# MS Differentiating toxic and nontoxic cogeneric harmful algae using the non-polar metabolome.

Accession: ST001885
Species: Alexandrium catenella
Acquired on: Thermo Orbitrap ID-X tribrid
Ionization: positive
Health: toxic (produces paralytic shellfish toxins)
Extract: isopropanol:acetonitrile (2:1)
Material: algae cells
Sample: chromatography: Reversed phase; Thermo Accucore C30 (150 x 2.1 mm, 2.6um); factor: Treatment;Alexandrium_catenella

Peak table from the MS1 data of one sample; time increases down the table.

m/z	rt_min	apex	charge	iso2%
637.305	2.18	2.3e6	1	-
918.573	2.18	1.8e6	-	-
642.458	2.18	1.6e6	1	-
868.524	2.18	1.1e6	1	29
706.489	2.18	1.1e6	1	21
950.599	2.18	1.0e6	1	-
792.505	2.18	7.2e5	1	-
896.573	2.18	7.1e5	1	-
968.555	2.18	6.7e5	1	-
656.473	2.18	5.7e5	1	-
871.073	2.18	5.5e5	-	-
681.343	2.18	5.0e5	-	-
659.287	2.18	5.0e5	-	-
826.545	2.18	4.8e5	2	-
628.442	2.18	4.7e5	-	-
879.566	2.18	4.3e5	-	-
1312.719	2.18	4.1e5	1	-
804.532	2.18	4.1e5	2	-
710.395	2.18	3.9e5	-	-
554.426	2.18	3.8e5	-	-
818.542	2.19	3.8e6	1	-
702.536	2.19	3.4e6	1	8
656.452	2.19	2.9e6	1	-
962.547	2.19	2.3e6	1	-
832.557	2.19	2.0e6	-	-
850.568	2.19	1.4e6	-	-
932.588	2.19	1.1e6	-	-
985.513	2.19	1.0e6	1	-
546.400	2.19	9.0e5	1	-
967.503	2.19	7.7e5	1	-
969.518	2.19	7.5e5	-	-
609.198	2.19	7.1e5	1	-
353.389	2.19	5.9e5	-	-
420.332	2.19	5.0e5	-	-
658.510	2.20	3.6e6	1	-
818.578	2.20	7.7e5	-	-
369.348	2.20	6.0e5	-	-
860.552	2.20	5.8e5	-	-
674.463	2.20	5.2e5	-	-
881.582	2.20	5.0e5	-	-
614.484	2.21	4.1e6	1	7
964.563	2.21	1.9e6	1	18
919.576	2.21	1.1e6	-	-
936.583	2.21	1.1e6	1	15
538.371	2.21	5.1e5	-	-
669.256	2.21	4.5e5	1	-
788.531	2.21	4.0e5	1	-
804.562	2.22	3.6e6	1	16
820.557	2.22	3.1e6	1	16
836.552	2.22	1.8e6	1	18
834.573	2.22	1.8e6	1	19
369.384	2.22	1.8e6	1	-
920.588	2.22	1.6e6	1	-
833.561	2.22	1.2e6	-	-
876.583	2.22	1.0e6	1	-
934.604	2.22	9.8e5	1	-
851.571	2.22	9.0e5	1	-
878.563	2.22	8.9e5	-	-
352.321	2.22	6.2e5	1	-
910.589	2.22	5.9e5	1	-
905.597	2.22	5.9e5	-	-
792.526	2.22	5.5e5	1	42
970.522	2.22	4.3e5	-	-
778.510	2.22	4.3e5	1	-
430.389	2.23	1.5e6	1	-
862.568	2.23	1.1e6	1	-
788.567	2.23	9.4e5	1	-
880.578	2.23	7.8e5	-	-
894.594	2.23	6.8e5	1	-
892.578	2.23	4.7e5	1	-
866.599	2.23	4.0e5	-	-
1357.801	2.24	1.3e6	1	35
800.494	2.24	1.3e6	-	-
805.449	2.24	1.3e6	-	-
736.500	2.24	6.5e5	-	-
794.503	2.24	5.6e5	1	-
848.587	2.24	4.3e5	-	-
531.387	2.24	4.1e5	-	-
774.552	2.25	2.3e6	1	13
1352.845	2.25	1.4e6	1	33
772.521	2.25	1.1e6	1	-
487.361	2.25	7.7e5	-	-
510.436	2.25	5.5e5	1	-
936.683	2.25	5.2e5	1	-
1380.877	2.25	4.9e5	1	-
554.176	2.26	3.8e6	1	22
680.473	2.26	3.5e6	1	-
803.434	2.26	2.8e6	1	-
821.445	2.26	2.7e6	1	-
694.489	2.26	2.3e6	1	8
582.207	2.26	2.2e6	1	21
898.604	2.26	1.9e6	1	17
371.101	2.26	1.8e6	1	14
537.149	2.26	5.9e5	1	-
882.573	2.26	3.9e5	-	-
798.479	2.27	2.5e6	1	-
862.603	2.27	1.2e6	-	-
806.453	2.27	1.1e6	1	-
443.334	2.27	1.1e6	1	-
466.410	2.27	8.6e5	1	-
892.657	2.27	7.4e5	1	-
1006.574	2.27	6.6e5	1	-
736.479	2.27	5.7e5	1	-
846.552	2.27	5.6e5	1	-
421.352	2.27	5.6e5	-	-
696.505	2.27	5.5e5	-	-
691.467	2.27	4.5e5	-	-
388.394	2.28	4.1e6	1	-
636.447	2.28	2.2e6	1	-
377.326	2.28	2.0e6	1	-
666.458	2.28	1.7e6	1	7
848.631	2.28	1.3e6	1	-
422.384	2.28	1.2e6	1	-
746.520	2.28	1.1e6	1	-
381.420	2.28	7.5e5	1	-
399.308	2.28	6.9e5	1	-
900.561	2.28	6.6e5	-	-
669.454	2.28	6.3e5	2	-
801.534	2.28	4.6e5	-	-
914.576	2.28	4.3e5	1	-
394.353	2.29	3.5e6	1	-
800.495	2.29	3.0e6	1	11
760.578	2.29	2.7e6	1	7
854.555	2.29	2.3e6	1	25
804.605	2.29	1.8e6	1	18
682.489	2.29	1.5e6	1	-
765.457	2.29	9.7e5	1	24
625.428	2.29	6.7e5	2	-
783.552	2.29	6.5e5	1	-
832.536	2.29	6.1e5	1	-
647.441	2.29	5.9e5	2	-
782.483	2.29	5.6e5	1	-
464.431	2.29	5.3e5	-	-
864.562	2.29	5.1e5	1	-
764.531	2.29	4.8e5	1	-
786.537	2.29	4.0e5	-	-
528.862	2.29	4.0e5	2	-
770.557	2.29	4.0e5	1	-
289.216	2.29	3.9e5	-	-
805.450	2.29	2.5e6	-	-
333.300	2.29	2.1e6	1	-
848.588	2.29	2.0e6	-	-
350.327	2.29	1.8e6	1	-
378.358	2.29	1.2e6	1	-
732.505	2.29	1.0e6	1	-
603.415	2.29	7.4e5	-	-
823.461	2.29	7.2e5	1	-
487.795	2.29	5.1e5	2	-
916.594	2.29	4.4e5	1	-
610.431	2.29	3.8e5	1	-
716.552	2.30	3.0e6	1	8
1013.544	2.30	1.0e6	1	23
581.401	2.30	6.8e5	2	-
997.550	2.30	6.3e5	-	-
807.466	2.30	6.0e5	1	-
995.534	2.30	5.2e5	1	-
634.408	2.30	5.2e5	1	-
488.794	2.30	5.0e5	-	-
355.282	2.30	4.4e5	-	-
846.532	2.30	4.4e5	-	-
672.526	2.31	4.1e6	1	9
772.536	2.31	2.9e6	1	-
820.557	2.31	2.5e6	-	-
992.594	2.31	2.3e6	1	25
818.505	2.31	2.2e6	1	14
990.579	2.31	1.5e6	1	-
501.811	2.31	1.2e6	2	-
800.531	2.31	8.9e5	-	-
494.803	2.31	7.9e5	2	-
559.388	2.31	7.4e5	2	-
495.802	2.31	7.0e5	2	-
850.547	2.31	6.4e5	1	-
710.484	2.31	4.8e5	1	-
714.390	2.31	4.3e5	-	-
840.539	2.32	1.2e6	1	25
502.810	2.32	1.1e6	2	-
427.303	2.32	1.1e6	1	-
816.562	2.32	1.0e6	1	-
620.393	2.32	9.4e5	1	30
422.348	2.32	7.1e5	-	-
387.311	2.32	6.1e5	-	-
834.552	2.32	5.3e5	1	-
289.274	2.32	5.2e5	-	-
790.547	2.32	4.4e5	1	-
1456.936	2.33	2.2e6	1	33
834.573	2.33	1.8e6	-	-
1473.963	2.33	1.8e6	1	34
864.620	2.33	1.3e6	1	17
629.347	2.33	5.2e5	-	-
906.600	2.33	5.1e5	-	-
537.375	2.33	4.6e5	2	-
1439.910	2.33	3.8e5	1	65
624.447	2.34	3.9e6	1	6
860.588	2.34	3.1e6	1	-
802.547	2.34	2.4e6	1	-
882.525	2.34	1.5e6	1	13
354.337	2.34	6.4e5	-	-
776.531	2.34	5.4e5	1	-
803.514	2.34	4.8e5	-	-
942.630	2.34	3.9e5	1	-
878.599	2.35	1.8e6	-	-
734.521	2.35	1.7e6	1	-
589.429	2.35	5.4e5	-	-
806.578	2.35	5.3e5	1	-
880.614	2.35	4.4e5	1	-
910.640	2.36	1.7e6	1	16
863.607	2.36	1.4e6	-	-
836.587	2.36	4.5e5	-	-
998.553	2.36	4.5e5	-	-
968.664	2.36	4.5e5	1	-
898.581	2.36	4.3e5	-	-
872.631	2.36	4.1e5	-	-
916.657	2.36	3.9e5	-	-
381.420	2.37	3.8e6	1	-
846.609	2.37	2.3e6	-	-
1775.215	2.37	9.9e5	1	84
906.672	2.37	6.6e5	1	-
952.687	2.37	6.6e5	1	-
938.671	2.37	6.0e5	-	-
400.426	2.37	5.2e5	-	-
923.636	2.37	5.1e5	-	-
980.719	2.38	2.3e6	1	23
862.646	2.38	9.4e5	1	-
843.577	2.38	8.5e5	1	-
917.554	2.38	6.8e5	1	-
844.521	2.39	3.3e6	1	-
501.376	2.39	2.9e6	1	-
862.604	2.39	2.4e6	-	-
720.505	2.39	1.7e6	1	-
818.620	2.39	1.4e6	1	-
807.556	2.39	1.1e6	1	24
825.567	2.39	1.0e6	1	-
879.602	2.39	1.0e6	1	-
668.473	2.39	8.9e5	1	-
748.407	2.39	8.3e5	-	-
1010.657	2.39	8.3e5	1	-
545.403	2.39	7.9e5	-	-
706.489	2.39	7.3e5	1	-
800.516	2.39	4.7e5	1	-
480.426	2.39	4.5e5	-	-
776.510	2.39	4.4e5	-	-
1239.844	2.39	4.3e5	1	-
674.439	2.39	4.3e5	-	-
435.368	2.39	4.3e5	-	-
452.395	2.40	4.1e6	1	-
374.307	2.40	1.5e6	-	-
831.466	2.40	1.2e6	1	-
849.476	2.40	1.1e6	1	-
826.510	2.40	9.0e5	1	-
792.562	2.40	8.3e5	-	-
806.569	2.40	7.1e5	1	73
802.511	2.40	7.1e5	-	-
748.535	2.40	6.9e5	1	-
834.485	2.40	6.8e5	-	-
679.418	2.40	6.2e5	1	-
884.565	2.40	5.6e5	1	-
173.448	2.40	5.4e5	-	-
844.557	2.40	5.0e5	1	-
970.535	2.40	4.5e5	1	-
867.602	2.40	4.2e5	1	-
793.489	2.40	4.0e5	-	-
457.350	2.40	4.1e6	1	-
864.583	2.40	4.0e6	1	10
708.544	2.40	3.2e6	-	-
713.511	2.40	2.7e6	1	-
685.578	2.40	2.3e6	-	-
703.588	2.40	2.1e6	-	-
798.573	2.40	1.3e6	1	-
920.587	2.40	1.2e6	-	-
774.594	2.40	1.1e6	1	-
676.478	2.40	1.1e6	1	-
815.527	2.40	9.8e5	1	-
348.311	2.40	9.2e5	-	-
722.520	2.40	8.3e5	1	-
1360.070	2.40	8.0e5	1	27
779.550	2.40	7.0e5	1	-
340.394	2.40	7.0e5	-	-
712.515	2.40	6.6e5	-	-
811.520	2.40	5.7e5	-	-
376.319	2.40	4.9e5	-	-
1015.612	2.40	4.8e5	1	-
823.576	2.40	4.8e5	-	-
854.576	2.40	4.3e5	1	-
533.255	2.40	4.2e5	-	-
353.266	2.41	3.7e6	1	-
830.578	2.41	1.9e6	-	-
331.284	2.41	1.5e6	1	-
313.274	2.41	1.4e6	1	-
427.195	2.41	9.9e5	-	-
828.547	2.41	8.8e5	-	-
830.542	2.41	7.9e5	1	-
683.544	2.41	7.7e5	-	-
834.573	2.41	6.8e5	-	-
840.539	2.41	6.0e5	-	-
708.505	2.41	5.7e5	-	-
878.578	2.41	5.5e5	1	-
713.585	2.41	4.5e5	-	-
373.311	2.41	4.3e5	-	-
413.324	2.42	4.1e6	1	-
408.368	2.42	3.6e6	1	-
408.308	2.42	3.2e6	1	-
846.536	2.42	2.3e6	1	15
833.481	2.42	1.8e6	-	-
391.342	2.42	1.6e6	1	-
828.526	2.42	1.5e6	1	-
406.329	2.42	1.3e6	1	-
338.342	2.42	1.2e6	-	-
674.463	2.42	1.2e6	1	-
851.492	2.42	1.0e6	1	-
964.724	2.42	4.7e5	-	-
793.565	2.42	4.5e5	-	-
660.424	2.42	4.5e5	-	-
707.503	2.42	4.5e5	-	-
669.548	2.42	3.9e5	-	-
800.552	2.43	3.0e6	1	-
583.415	2.43	2.9e6	1	9
730.568	2.43	1.6e6	1	-
822.534	2.43	1.4e6	1	19
654.437	2.43	1.3e6	1	-
659.392	2.43	1.1e6	1	-
714.605	2.43	8.0e5	-	-
835.497	2.43	7.8e5	1	-
625.425	2.43	6.5e5	1	-
940.651	2.43	6.0e5	1	-
732.616	2.43	5.7e5	-	-
1760.085	2.43	4.2e5	1	68
686.541	2.44	2.6e6	1	8
900.598	2.44	2.6e6	1	-
908.661	2.44	2.5e6	1	16
228.196	2.44	1.1e6	-	-
990.579	2.44	1.1e6	-	-
828.562	2.44	9.0e5	1	-
628.195	2.44	8.9e5	1	-
643.436	2.44	8.8e5	1	-
950.708	2.44	8.3e5	1	-
384.347	2.44	8.0e5	1	-
778.502	2.44	6.3e5	1	35
369.298	2.44	6.2e5	-	-
647.471	2.44	5.2e5	-	-
740.552	2.44	5.0e5	-	-
826.604	2.44	4.4e5	1	-
599.410	2.44	4.3e5	-	-
1743.059	2.44	4.1e5	-	-
364.342	2.45	2.5e6	1	-
347.316	2.45	2.3e6	1	-
1002.680	2.45	1.6e6	1	28
812.589	2.45	9.0e5	1	-
392.373	2.45	8.4e5	1	-
915.575	2.45	8.0e5	1	24
1016.695	2.45	7.8e5	1	-
879.554	2.45	6.5e5	1	-
861.543	2.45	6.0e5	1	-
898.567	2.45	4.6e5	-	-
915.595	2.45	4.3e5	-	-
638.442	2.45	4.2e5	1	-
430.353	2.45	4.2e5	-	-
642.515	2.46	3.6e6	1	-
774.552	2.46	1.7e6	1	-
926.635	2.47	8.8e5	1	20
798.479	2.47	7.7e5	1	-
303.289	2.47	5.8e5	-	-
878.614	2.48	6.6e5	1	-
696.526	2.48	6.1e5	1	-
883.570	2.48	5.4e5	-	-
902.395	2.49	3.6e6	1	18
664.479	2.49	2.2e6	1	15
972.473	2.49	1.4e6	1	21
986.488	2.49	8.2e5	1	-
885.368	2.49	7.7e5	1	34
800.495	2.49	7.2e5	-	-
429.405	2.49	6.5e5	1	-
906.646	2.49	6.0e5	1	-
907.350	2.49	4.2e5	1	-
930.426	2.50	2.4e6	1	20
760.536	2.50	9.7e5	1	-
746.520	2.50	4.6e5	-	-
559.418	2.50	4.3e5	1	-
806.569	2.51	2.4e6	1	-
887.586	2.51	2.0e6	-	-
790.574	2.51	2.0e6	-	-
652.500	2.51	7.1e5	1	-
764.487	2.51	7.0e5	1	31
826.544	2.51	5.5e5	1	-
431.384	2.52	3.2e6	1	-
862.604	2.52	2.1e6	-	-
844.593	2.52	1.4e6	1	-
515.392	2.52	6.7e5	-	-
940.651	2.52	5.4e5	-	-
538.468	2.52	5.0e5	-	-
868.570	2.52	1.9e6	1	28
473.431	2.52	7.3e5	-	-
756.541	2.52	7.3e5	1	-
700.536	2.52	4.6e5	1	-
244.191	2.52	4.2e5	-	-
780.541	2.53	1.3e6	1	-
742.583	2.53	8.8e5	1	-
810.549	2.53	5.8e5	-	-
852.620	2.54	2.7e6	1	16
819.523	2.54	8.0e5	1	-
814.568	2.54	7.3e5	1	95
